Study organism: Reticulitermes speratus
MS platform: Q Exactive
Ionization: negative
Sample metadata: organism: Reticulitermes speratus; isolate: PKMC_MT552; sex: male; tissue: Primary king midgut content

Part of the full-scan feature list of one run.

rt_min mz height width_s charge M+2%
4.36 304.9389 1.9e4 44 - -
4.36 338.8405 1.9e4 26 - -
4.36 272.8834 1.5e4 30 - -
4.39 382.8850 3.9e4 21 - -
4.39 384.8868 3.5e4 112 - -
4.39 667.7041 3.4e4 13 - -
4.39 470.8369 3.3e4 24 - -
4.39 474.8130 3.1e4 21 - -
4.39 537.7469 2.7e4 65 - -
4.39 467.8347 2.6e4 13 - -
4.39 660.7091 2.5e4 51 - -
4.39 350.8674 2.5e4 89 - -
4.39 244.9852 2.5e4 74 - -
4.39 539.8218 2.1e4 34 - -
4.39 348.9282 2.1e4 93 - -
4.39 582.7454 1.9e4 8 - -
4.39 262.0150 1.9e4 68 - -
4.39 353.8958 1.7e4 21 - -
4.39 245.9705 1.7e4 20 - -
4.39 274.8901 1.6e4 13 - -
4.43 622.7804 1.7e4 24 - -
4.43 356.8797 1.7e4 34 - -
4.43 406.8610 1.6e4 13 - -
4.43 296.9976 1.5e4 30 - -
4.47 522.7755 2.8e4 29 - -
4.47 504.8035 2.4e4 30 - -
4.47 270.8712 2.0e4 11 - -
4.51 501.1474 3.3e4 9 - -
4.51 425.8632 2.9e4 61 - -
4.51 421.1550 2.1e4 9 - -
4.51 330.8854 2.0e4 35 - -
4.51 476.8306 1.7e4 13 - -
4.51 346.9242 1.6e4 13 - -
4.51 254.9396 1.6e4 75 - -
4.54 396.8903 3.3e4 28 - -
4.54 369.8604 2.1e4 25 - -
4.54 439.8879 1.8e4 13 - -
4.54 402.9263 1.7e4 13 - -
4.54 251.9826 1.5e4 44 - -
4.58 416.8786 2.4e4 42 - -
4.58 342.1173 1.9e4 48 - -
4.58 332.9409 1.6e4 19 - -
4.62 404.9181 2.6e4 160 - -
4.62 396.8718 2.3e4 124 - -
4.62 439.8138 1.9e4 28 - -
4.62 367.9067 1.8e4 46 - -
4.62 242.1760 1.8e4 97 - -
4.62 377.9085 1.7e4 41 - -
4.62 348.8697 1.7e4 56 - -
4.65 391.8177 2.7e4 20 - -
4.65 307.9373 2.2e4 79 - -
4.65 330.8993 2.2e4 22 - -
4.65 556.8150 2.2e4 14 - -
4.65 344.9790 2.1e4 48 - -
4.65 393.8933 2.0e4 20 - -
4.65 391.0316 2.0e4 22 - -
4.65 552.7940 2.0e4 8 - -
4.65 444.9105 1.9e4 35 - -
4.65 302.9424 1.9e4 25 - -
4.65 342.8353 1.7e4 13 - -
4.65 386.8087 1.7e4 10 - -
4.65 333.8947 1.6e4 16 - -
4.69 408.8426 2.3e4 38 - -
4.69 517.8325 2.1e4 28 - -
4.69 440.8414 2.0e4 22 - -
4.69 394.8175 1.5e4 19 - -
4.72 560.8083 3.6e4 33 - -
4.72 374.8466 2.2e4 42 - -
4.72 353.8957 2.0e4 37 - -
4.72 464.8959 1.7e4 20 - -
4.75 440.8884 2.7e4 56 - -
4.75 524.7743 2.3e4 10 - -
4.75 489.8262 2.0e4 14 - -
4.75 312.8545 1.9e4 22 - -
4.75 462.8793 1.8e4 12 - -
4.75 318.7980 1.6e4 12 - -
4.75 330.8266 1.6e4 18 - -
4.78 601.7923 2.0e4 46 - -
4.78 330.8857 2.0e4 39 - -
4.78 478.8499 1.8e4 55 - -
4.82 358.9204 1.6e4 55 - -
4.85 534.7823 2.5e4 67 - -
4.85 317.8801 2.3e4 70 - -
4.85 475.8491 2.0e4 14 - -
4.89 289.9367 1.9e4 36 - -
4.89 296.9976 1.8e4 14 - -
4.89 281.0101 1.7e4 14 - -
4.89 525.8052 1.6e4 22 - -
4.93 284.9501 2.4e4 104 - -
4.93 379.8660 2.2e4 56 - -
4.93 276.9952 2.0e4 46 - -
4.93 272.8833 1.7e4 50 - -
4.93 317.9654 1.5e4 19 - -
4.96 293.1786 3.6e4 14 - -
4.96 586.8176 2.0e4 57 - -
4.99 508.7960 2.6e4 47 - -
4.99 256.9369 1.9e4 41 - -
4.99 344.8523 1.9e4 31 - -
5.02 667.7050 3.6e4 29 - -
5.02 470.8372 2.8e4 45 - -
5.02 535.8053 2.7e4 52 - -
5.02 550.7772 2.5e4 10 - -
5.02 582.7439 2.5e4 20 - -
5.02 262.8583 2.2e4 40 - -
5.02 330.8067 2.1e4 8 - -
5.02 361.8893 1.9e4 47 - -
5.02 344.8944 1.6e4 12 - -
5.06 328.8276 4.3e4 11 - -
5.06 346.9945 3.0e4 128 - -
5.06 356.8798 2.6e4 31 - -
5.06 511.7918 2.6e4 28 - -
5.06 338.8743 2.4e4 133 - -
5.06 263.8661 2.2e4 25 - -
5.06 418.8450 1.9e4 33 - -
5.06 488.7854 1.7e4 21 - -
5.09 472.7595 3.2e4 8 - -
5.09 325.9060 2.9e4 57 - -
5.09 276.8966 2.5e4 60 - -
5.09 405.8486 2.5e4 31 - -
5.09 608.8081 2.4e4 21 - -
5.09 522.7762 2.2e4 15 - -
5.09 486.7667 2.2e4 23 - -
5.09 485.8394 2.1e4 18 - -
5.09 475.8103 2.0e4 23 - -
5.09 414.8039 1.7e4 24 - -
5.09 414.8386 1.7e4 15 - -
5.09 297.9008 1.6e4 29 - -
5.09 255.9563 1.5e4 12 - -
5.13 511.8173 3.5e4 21 - -
5.13 421.8413 2.1e4 94 - -
5.17 274.8899 1.7e4 39 - -
5.17 252.9163 1.6e4 46 - -
5.17 380.9003 1.5e4 11 - -
5.20 363.8763 2.7e4 55 - -
5.20 525.7705 2.7e4 23 - -
5.20 455.8633 2.3e4 92 - -
5.20 439.8139 2.2e4 13 - -
5.20 376.8904 2.2e4 10 - -
5.20 241.9463 1.8e4 27 - -
5.20 371.8497 1.6e4 14 - -
5.24 312.8548 2.2e4 53 - -
5.24 299.8824 1.7e4 29 - -
5.24 379.9354 1.6e4 10 - -
5.27 457.1191 2.4e4 19 - -
5.30 400.8343 2.5e4 137 - -
5.30 379.1370 2.4e4 18 - -
5.30 441.8352 2.2e4 39 - -
5.30 295.9156 2.0e4 62 - -
5.30 440.8269 1.6e4 14 - -
5.30 230.9860 1.5e4 39 - -
5.33 408.7884 4.1e4 8 - -
5.33 554.7184 4.1e4 8 - -
5.33 560.8075 3.7e4 13 - -
5.33 318.8943 3.6e4 78 - -
5.33 473.8380 3.0e4 107 - -
5.33 298.8349 2.1e4 24 - -
5.33 339.8579 2.1e4 41 - -
5.33 344.8943 2.0e4 55 - -
5.33 538.8004 2.0e4 32 - -
5.33 669.7041 1.8e4 15 - -
5.33 391.0312 1.7e4 12 - -
5.33 341.0322 1.5e4 33 - -
5.36 556.7940 4.0e4 13 - -
5.36 524.7745 3.7e4 31 - -
5.36 502.7612 3.2e4 21 - -
5.36 583.7444 3.0e4 8 - -
5.36 324.8349 2.0e4 16 - -
5.36 330.8990 1.6e4 26 - -
5.40 467.8184 3.8e4 96 - -
5.40 456.7875 3.7e4 19 - -
5.40 550.7774 3.0e4 10 - -
5.40 392.8692 2.0e4 31 - -
5.40 409.8450 1.9e4 26 - -
5.40 421.7972 1.7e4 13 - -
5.40 240.9027 1.6e4 23 - -
5.40 272.9741 1.5e4 15 - -
5.40 256.9208 1.5e4 11 - -
5.44 439.8879 2.4e4 30 - -
5.44 493.8217 2.1e4 31 - -
5.48 488.8780 2.2e4 11 - -
5.48 501.8577 1.9e4 23 - -
5.48 286.9829 1.5e4 24 - -
5.51 359.8709 2.9e4 101 - -
5.55 407.8262 1.6e4 20 - -
5.58 317.8477 1.9e4 30 - -
5.58 281.0100 1.6e4 32 - -
5.61 248.9814 3.7e4 57 - -
5.61 412.8821 3.1e4 94 - -
5.61 379.1375 2.5e4 18 - -
5.61 384.8611 2.0e4 93 - -
5.61 306.9449 1.9e4 342 - -
5.61 337.8767 1.5e4 79 - -
5.64 485.7905 2.3e4 21 - -
5.64 454.7904 1.9e4 23 - -
5.64 428.8106 1.7e4 11 - -
5.64 299.8246 1.6e4 19 - -
5.64 255.9563 1.5e4 16 - -
5.67 296.9131 4.3e4 37 - -
5.67 459.8365 3.0e4 34 - -
5.67 517.8323 2.2e4 16 - -
5.67 446.8325 1.9e4 80 - -
5.70 316.8010 2.9e4 58 - -
5.70 440.8271 2.6e4 18 - -
5.70 256.9369 2.4e4 66 - -
5.70 263.8665 2.2e4 41 - -
5.70 385.8449 2.1e4 46 - -
5.70 405.8489 2.1e4 40 - -
5.70 416.8781 2.0e4 40 - -
5.70 238.9966 1.9e4 20 - -
5.70 418.9116 1.9e4 51 - -
5.70 394.8407 1.8e4 33 - -
5.70 457.7825 1.8e4 35 - -
5.70 279.8565 1.6e4 16 - -
5.70 386.8091 1.5e4 14 - -
5.74 620.7644 3.2e4 13 - -
5.74 535.8053 2.6e4 36 - -
5.74 410.8120 2.4e4 18 - -
5.74 391.0314 2.0e4 28 - -
5.74 534.7831 1.9e4 30 - -
5.74 244.9718 1.7e4 45 - -
5.74 316.9478 1.6e4 21 - -
5.74 356.8799 1.6e4 10 - -
5.78 431.8791 2.0e4 24 - -
5.78 651.7322 1.9e4 11 - -
5.78 408.8427 1.9e4 45 - -
5.78 418.8457 1.8e4 9 - -
5.78 313.8714 1.7e4 30 - -
5.81 521.8449 2.8e4 83 - -
5.81 311.8519 2.5e4 35 - -
5.81 315.0502 2.2e4 22 - -
5.81 348.8907 1.9e4 14 - -
5.85 238.9568 3.9e4 100 - -
5.85 328.9038 3.7e4 75 - -
5.85 262.9118 2.5e4 94 - -
5.85 317.8802 2.2e4 29 - -
5.85 367.9068 1.6e4 16 - -
5.88 387.8932 2.2e4 18 - -
5.88 359.9736 2.0e4 38 - -
5.88 358.9207 2.0e4 47 - -
5.88 380.8999 1.9e4 40 - -
5.88 430.9212 1.6e4 16 - -
5.88 369.8606 1.4e4 25 - -
5.90 414.9120 3.4e4 94 - -
5.90 337.9164 2.3e4 47 - -
5.90 273.8816 2.2e4 59 - -
5.90 470.8546 1.6e4 13 - -
5.93 268.8741 4.4e4 20 - -
5.93 270.9291 4.1e4 106 - -
5.93 550.7776 3.5e4 30 - -
5.93 537.7477 2.9e4 32 - -
5.93 522.7754 2.9e4 47 - -
5.93 472.7597 2.9e4 20 - -
5.93 324.8351 2.7e4 8 - -
5.93 347.8928 2.0e4 110 - -
5.93 255.9562 1.8e4 19 - -
5.93 279.9054 1.6e4 71 - -
5.97 382.8845 3.2e4 55 - -
5.97 463.8159 2.9e4 36 - -
5.97 494.7890 2.7e4 107 - -
5.97 591.7612 2.6e4 51 - -
5.97 260.9833 2.2e4 35 - -
5.97 344.8522 2.0e4 30 - -
5.97 363.8783 1.9e4 29 - -
5.97 304.9388 1.8e4 50 - -
6.00 296.9131 4.5e4 14 - -
6.00 408.7882 3.7e4 20 - -
6.00 560.8079 3.1e4 61 - -
6.00 321.8719 2.7e4 99 - -
6.00 292.8692 2.3e4 23 - -
6.00 457.7833 2.2e4 55 - -
6.00 428.8100 2.1e4 16 - -
6.00 390.8378 2.0e4 34 - -
6.00 660.7087 1.9e4 41 - -
6.00 542.8215 1.8e4 24 - -
6.00 254.9397 1.8e4 18 - -
6.00 257.9133 1.7e4 34 - -
6.00 348.8910 1.7e4 29 - -
6.04 320.9528 3.3e4 22 - -
6.04 459.8042 3.1e4 31 - -
6.04 511.7918 2.3e4 43 - -
6.04 586.8185 1.9e4 12 - -
6.04 293.9076 1.8e4 18 - -
6.04 274.8900 1.6e4 15 - -
6.08 376.9231 3.5e4 42 - -
6.08 445.8318 2.4e4 34 - -
6.08 439.8877 2.2e4 40 - -
6.08 262.0149 1.5e4 22 - -
6.11 334.9502 1.9e4 14 - -
6.11 381.8582 1.8e4 46 - -
6.11 286.9697 1.7e4 28 - -
6.15 479.1668 3.2e4 41 - -
6.15 354.0612 2.7e4 89 - -
6.15 473.8070 2.0e4 27 - -
6.15 350.8671 1.8e4 14 - -
6.15 361.8895 1.5e4 20 - -
6.15 307.8902 1.5e4 24 - -
6.15 351.8679 1.5e4 18 - -
6.17 524.9789 3.4e4 28 - -
6.17 396.8716 2.4e4 27 - -
6.17 344.9788 2.2e4 41 - -
6.17 485.8393 2.0e4 46 - -
6.17 537.8182 1.9e4 16 - -
6.17 441.9131 1.8e4 20 - -
6.17 299.8822 1.6e4 16 - -
6.20 296.9480 2.4e4 14 - -
6.20 525.7706 2.2e4 47 - -
6.20 485.7895 1.5e4 24 - -
6.23 519.7774 3.7e4 23 - -
6.23 342.8353 2.9e4 26 - -
6.23 496.8171 2.2e4 20 - -
6.23 570.7479 2.1e4 7 - -
6.23 321.9048 2.0e4 29 - -
6.23 379.1373 1.9e4 31 - -
6.23 356.8796 1.8e4 22 - -
6.23 272.8831 1.5e4 10 - -
6.27 532.8087 3.0e4 28 - -
6.27 422.8205 1.7e4 41 - -
6.27 330.8990 1.7e4 41 - -
6.30 492.7702 3.7e4 11 - -
6.30 298.8349 2.8e4 11 - -
6.30 385.8449 2.5e4 25 - -
6.30 686.7525 2.4e4 18 - -
6.30 284.9502 2.3e4 15 - -
6.30 419.9843 1.8e4 27 - -
6.30 265.8510 1.8e4 49 - -
6.30 350.8576 1.8e4 19 - -
6.30 272.9742 1.5e4 20 - -
6.34 526.7738 2.6e4 42 - -
6.34 262.0150 2.2e4 19 - -
6.38 500.7833 2.6e4 43 - -
6.38 425.8632 2.6e4 30 - -
6.38 337.9163 2.2e4 25 - -
6.38 402.9265 2.0e4 28 - -
6.38 488.7846 2.0e4 82 - -
6.42 396.9095 2.8e4 37 - -
6.42 455.8629 2.7e4 25 - -
6.42 353.8956 2.6e4 31 - -
6.42 325.9063 2.3e4 32 - -
6.42 317.8478 1.9e4 22 - -
6.45 517.8320 2.3e4 32 - -
6.45 542.8210 2.3e4 25 - -
6.45 392.8692 2.1e4 28 - -
6.45 366.8864 1.5e4 20 - -
6.48 463.8162 3.7e4 12 - -
6.48 504.8029 2.5e4 112 - -
6.48 544.8353 2.3e4 23 - -
6.48 311.8519 2.2e4 47 - -
6.48 296.9974 2.0e4 57 - -
6.51 350.9233 4.0e4 29 - -
6.51 384.8866 2.8e4 79 - -
6.51 620.7646 2.6e4 32 - -
6.51 369.8605 1.7e4 22 - -
6.51 313.9686 1.5e4 19 - -
6.54 453.8207 3.4e4 66 - -
6.54 583.7443 3.4e4 47 - -
6.54 470.8121 3.0e4 80 - -
6.54 556.7185 2.9e4 12 - -
6.54 441.8350 2.5e4 41 - -
6.54 248.8871 2.4e4 34 - -
6.54 440.8410 2.0e4 66 - -
6.54 458.8621 1.9e4 41 - -
6.54 263.8663 1.5e4 37 - -
6.58 339.8574 2.9e4 16 - -
6.58 492.8550 2.8e4 60 - -
6.58 405.8486 2.7e4 49 - -
6.58 537.7472 2.5e4 23 - -
6.58 538.8002 2.0e4 21 - -
6.58 350.8675 1.9e4 37 - -
6.58 387.8930 1.6e4 35 - -
6.58 464.8029 1.5e4 20 - -
6.62 324.8348 3.1e4 27 - -
6.62 494.7889 2.6e4 57 - -
6.62 505.8279 2.1e4 36 - -
6.62 444.8542 2.0e4 16 - -
6.62 312.8546 1.9e4 27 - -
6.62 295.9162 1.6e4 19 - -
6.62 418.8445 1.6e4 13 - -
6.62 318.7983 1.6e4 44 - -
6.62 348.9842 1.4e4 11 - -
6.65 476.8301 2.3e4 19 - -
6.65 302.9426 2.2e4 106 - -
6.65 604.7913 2.0e4 13 - -
6.69 448.8523 2.1e4 39 - -
6.69 439.8138 1.9e4 19 - -
6.73 323.9102 2.9e4 216 - -
6.73 246.9652 2.6e4 39 - -
6.73 521.8446 2.1e4 36 - -
6.73 475.8494 1.9e4 29 - -
6.73 241.9462 1.8e4 27 - -
6.73 316.8749 1.5e4 9 - -
6.76 459.8042 2.7e4 33 - -
6.76 427.8579 2.0e4 25 - -
6.79 456.7882 3.9e4 27 - -
6.79 470.8373 3.6e4 33 - -
6.79 491.8232 2.8e4 35 - -
6.79 582.7451 2.8e4 20 - -
6.79 256.9370 2.7e4 12 - -
6.79 532.8089 2.5e4 12 - -
6.79 226.9613 2.4e4 109 - -
6.79 425.8351 2.0e4 36 - -
